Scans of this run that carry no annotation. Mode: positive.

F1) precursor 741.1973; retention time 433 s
m/z	abundance
429.0831	11
416.0315	11
415.0301	24
360.0196	18
359.0195	51
355.0600	19
344.9667	19
341.0087	14
301.0483	17
300.0504	31
299.0496	100
281.0377	32
239.0786	28
225.0265	22
221.0665	14
167.0328	29
149.0208	28
147.0408	12

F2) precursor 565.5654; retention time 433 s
m/z	abundance
565.5661	4
328.3318	4
327.3264	16
312.3066	3
311.3041	23
310.2989	100
309.3156	17
300.2939	4
299.2944	18
284.2784	3
283.2713	17
282.2674	80
281.2807	15

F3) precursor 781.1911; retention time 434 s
m/z	abundance
781.1904	100
431.0812	6
373.0899	6
372.0934	5
371.0927	7
361.0182	10
360.0211	8
359.0200	11
358.0601	7
357.0596	24
356.0623	21
355.0609	26
301.0484	10
300.0507	10
299.0506	16
284.9966	9
225.0295	5
223.0464	11

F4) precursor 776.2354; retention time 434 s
m/z	abundance
430.0835	10
429.0827	20
372.0941	12
371.0928	27
361.0179	9
360.0201	13
359.0199	39
357.0590	22
356.0616	37
355.0614	100
341.0085	12
300.0508	13
299.0501	46
297.0703	9
284.9969	24
281.0383	14
225.0265	13
223.0467	32

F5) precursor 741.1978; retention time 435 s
m/z	abundance
415.0308	23
361.0182	11
360.0206	18
359.0195	50
355.0602	18
344.9667	15
341.0085	16
301.0479	14
300.0501	30
299.0499	100
284.9971	10
281.0380	32
239.0788	29
225.0261	22
221.0674	13
167.0333	28
149.0206	33
147.0410	11

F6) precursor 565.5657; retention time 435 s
m/z	abundance
565.5641	5
328.3302	5
327.3268	23
312.3069	4
311.3033	23
310.2998	100
309.3175	16
300.2979	6
299.2946	24
284.2825	4
283.2691	19
282.2669	83
281.2817	14

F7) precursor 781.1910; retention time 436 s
m/z	abundance
781.1901	100
431.0808	6
373.0902	7
371.0924	5
361.0178	10
360.0207	9
359.0202	11
358.0594	6
357.0596	24
356.0618	20
355.0608	24
301.0475	9
300.0508	9
299.0503	16
285.9977	5
284.9977	10
225.0298	5
223.0466	11

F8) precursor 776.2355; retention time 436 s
m/z	abundance
430.0833	10
429.0822	21
372.0941	11
371.0925	31
360.0200	13
359.0197	42
357.0590	22
356.0619	39
355.0611	100
341.0085	13
300.0504	13
299.0497	50
297.0701	10
284.9969	26
281.0379	15
225.0265	13
223.0464	30
149.0203	8

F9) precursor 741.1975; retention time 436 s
m/z	abundance
429.0817	11
415.0299	24
360.0200	19
359.0197	55
355.0610	21
344.9677	16
341.0077	16
301.0476	16
300.0499	31
299.0498	100
284.9963	11
281.0383	32
239.0786	31
225.0262	21
221.0664	13
167.0328	30
149.0203	33
147.0410	14

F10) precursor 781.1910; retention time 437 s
m/z	abundance
781.1903	100
431.0819	6
373.0898	7
371.0927	6
361.0176	9
360.0201	8
359.0199	11
358.0598	6
357.0596	22
356.0616	18
355.0609	25
301.0478	9
300.0506	9
299.0502	15
286.9955	5
284.9966	10
225.0281	6
223.0467	10

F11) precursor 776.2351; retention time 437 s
m/z	abundance
430.0836	10
429.0831	22
372.0940	11
371.0926	28
360.0205	15
359.0196	43
357.0592	24
356.0616	36
355.0609	100
341.0082	12
300.0506	15
299.0500	50
297.0701	9
284.9971	26
281.0381	15
225.0267	14
223.0464	33
167.0332	9

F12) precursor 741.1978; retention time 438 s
m/z	abundance
415.0305	22
361.0182	11
360.0209	16
359.0197	50
355.0605	18
344.9673	17
341.0086	14
301.0480	16
300.0504	28
299.0501	100
284.9973	11
281.0380	29
239.0790	28
225.0258	23
221.0666	11
167.0332	30
149.0207	28
147.0405	11

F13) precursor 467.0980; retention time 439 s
m/z	abundance
467.0982	100
465.2427	3
361.0202	3
343.0020	3
281.0379	3
235.1169	2
225.0250	2

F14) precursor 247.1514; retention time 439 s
m/z	abundance
165.0915	11
154.0490	6
149.0660	2
148.0625	26
125.0631	6
124.0594	100
120.0528	13
107.0288	9
98.0294	5
65.9987	2

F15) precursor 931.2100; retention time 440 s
m/z	abundance
931.2089	100
929.2433	3
430.0853	4
429.0816	5
371.0947	3
361.0188	2
360.0190	2
359.0215	3
358.0601	2
357.0577	6
356.0636	8
355.0602	9
300.0529	2
299.0500	3
281.0379	2
225.0436	2
225.0250	2
223.0455	6

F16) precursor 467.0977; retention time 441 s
m/z	abundance
467.0956	100

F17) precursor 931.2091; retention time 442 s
m/z	abundance
931.2078	100
929.2353	2
431.0799	2
430.0841	5
429.0788	4
373.0863	3
372.0963	2
371.0883	2
360.0172	2
359.0210	4
357.0598	7
356.0598	9
355.0595	8
300.0526	2
299.0492	5
284.9987	2
224.0469	2
223.0467	5

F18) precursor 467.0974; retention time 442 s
m/z	abundance
467.0994	100
465.2254	6
361.0280	6

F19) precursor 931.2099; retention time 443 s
m/z	abundance
931.2082	100
929.2333	2
430.0799	2
429.0828	5
372.0989	3
371.0938	3
360.0257	2
359.0207	3
358.0622	2
357.0577	9
356.0611	7
355.0610	15
301.0472	2
300.0498	3
299.0515	5
284.9981	2
225.0283	2
223.0452	5

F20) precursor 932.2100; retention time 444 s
m/z	abundance
932.2094	100
930.2392	6
929.2375	4
914.2125	2
431.0797	2
361.0166	2
359.0210	2
358.0590	4
357.0594	7
356.0609	4
355.0659	6
299.0491	3
239.0793	2
223.0482	3

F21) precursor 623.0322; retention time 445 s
m/z	abundance
623.0324	84
558.0156	32
541.0057	9
540.0042	100
477.9859	38
475.9897	25
457.9809	6
455.9833	19
415.9671	15
413.9714	14
395.9615	5
393.9637	25
373.9570	5
353.9452	5
351.9507	10
331.9444	11
290.9153	5
289.9319	5

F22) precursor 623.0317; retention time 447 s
m/z	abundance
623.0314	95
558.0154	31
541.0067	9
540.0048	100
478.9836	5
477.9853	40
475.9905	24
457.9794	8
455.9817	21
415.9654	15
413.9706	15
395.9578	6
393.9636	24
373.9547	5
353.9478	5
351.9502	10
331.9450	12
289.9312	6

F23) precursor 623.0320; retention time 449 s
m/z	abundance
623.0317	86
558.0151	33
541.0051	9
540.0039	100
478.9839	5
477.9860	37
475.9894	22
457.9791	6
455.9819	22
415.9658	14
413.9703	14
395.9594	4
393.9637	25
351.9515	10
331.9435	13
289.9302	6
287.9354	6
269.9243	5

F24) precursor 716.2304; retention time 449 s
m/z	abundance
430.0795	19
429.0826	30
371.0921	25
361.0179	15
360.0208	21
359.0201	51
357.0605	24
356.0613	37
355.0602	100
341.0077	20
299.0503	45
284.9973	33
281.0365	14
238.0637	21
237.0628	88
225.0270	22
223.0460	18
194.9830	58

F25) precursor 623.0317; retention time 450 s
m/z	abundance
623.0315	81
558.0152	29
541.0046	11
540.0031	100
477.9849	35
475.9890	19
457.9801	7
455.9811	20
415.9669	13
413.9706	15
395.9589	5
393.9627	23
353.9461	5
351.9500	9
331.9433	12
290.9167	5
289.9312	7
287.9364	5

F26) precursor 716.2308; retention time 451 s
m/z	abundance
429.0829	26
371.0935	16
361.0184	14
360.0208	17
359.0197	49
357.0614	21
356.0616	36
355.0605	100
341.0090	13
300.0529	11
299.0483	32
284.9966	29
281.0399	13
238.0633	24
237.0622	78
225.0270	11
223.0461	25
194.9834	30

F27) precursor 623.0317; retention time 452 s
m/z	abundance
623.0320	91
558.0137	34
541.0057	8
540.0041	100
477.9858	39
475.9901	28
457.9782	8
455.9832	22
415.9661	14
413.9715	17
393.9628	25
373.9567	6
353.9471	6
351.9520	10
331.9442	14
290.9141	5
289.9306	7
269.9229	5

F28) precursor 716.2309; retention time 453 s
m/z	abundance
430.0807	17
429.0830	36
371.0917	20
361.0185	13
360.0220	18
359.0196	60
357.0588	27
356.0622	41
355.0605	100
300.0503	13
299.0500	44
284.9977	33
281.0409	11
238.0666	19
237.0640	83
225.0257	12
223.0467	19
194.9830	54

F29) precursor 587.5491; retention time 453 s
m/z	abundance
587.5479	100
586.0443	3
558.0142	6

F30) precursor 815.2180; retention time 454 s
m/z	abundance
418.9901	9
415.0306	25
360.0204	11
359.0214	18
357.0599	24
356.0612	36
355.0609	100
300.0493	15
299.0505	74
284.9961	27
281.0361	22
266.9854	11
241.0772	11
239.0790	47
225.0249	26
221.0669	23
167.0328	20
149.0202	18

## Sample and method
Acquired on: impact HD
Study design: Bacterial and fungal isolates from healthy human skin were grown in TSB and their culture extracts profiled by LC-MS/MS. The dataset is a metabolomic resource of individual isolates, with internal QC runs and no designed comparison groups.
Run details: run type: pooled QC
Project: Human Skin Microbiome Isolates
Keywords: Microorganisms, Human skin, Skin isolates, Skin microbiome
